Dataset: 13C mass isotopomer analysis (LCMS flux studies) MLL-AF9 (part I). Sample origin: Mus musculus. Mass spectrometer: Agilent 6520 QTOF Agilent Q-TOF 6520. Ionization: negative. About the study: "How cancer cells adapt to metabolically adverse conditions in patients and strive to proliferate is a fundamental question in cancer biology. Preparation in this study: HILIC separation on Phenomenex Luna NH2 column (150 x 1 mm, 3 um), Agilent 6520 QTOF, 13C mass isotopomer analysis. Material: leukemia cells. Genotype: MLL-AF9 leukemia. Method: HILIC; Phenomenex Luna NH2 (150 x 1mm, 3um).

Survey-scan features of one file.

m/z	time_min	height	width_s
830.592	32.05	1.3e3	60
227.198	32.05	1.3e3	15
783.560	32.07	1.4e3	38
737.530	32.09	1.8e3	45
749.530	32.10	2.4e3	35
727.535	32.10	2.0e3	118
248.043	32.12	1.4e3	90
657.539	32.15	2.3e3	12
840.606	32.17	1.3e3	77
325.184	32.19	1.4e3	15
677.536	32.20	2.5e3	89
679.534	32.20	1.6e3	60
347.091	32.20	1.4e3	33
331.098	32.24	1.8e3	20
806.593	32.25	1.4e3	47
519.265	32.27	1.7e3	16
271.155	32.27	1.5e3	52
227.202	32.27	1.5e3	21
347.086	32.27	1.4e3	8
775.555	32.29	1.8e3	52
687.597	32.32	2.8e3	21
259.919	32.32	2.0e3	58
276.930	32.32	1.4e3	115
312.907	32.34	2.1e3	81
232.924	32.34	1.5e3	32
703.519	32.35	1.6e3	48
248.046	32.35	1.3e3	7
833.639	32.35	1.2e3	89
370.242	32.37	1.5e3	59
593.132	32.37	1.4e3	63
444.234	32.37	1.3e3	22
737.531	32.39	1.8e3	62
797.548	32.39	1.3e3	21
824.580	32.40	1.6e3	19
332.915	32.40	1.5e3	73
873.679	32.40	1.2e3	46
776.567	32.42	1.3e3	64
134.892	32.44	1.9e3	9
523.106	32.45	1.8e3	18
311.168	32.45	1.8e3	39
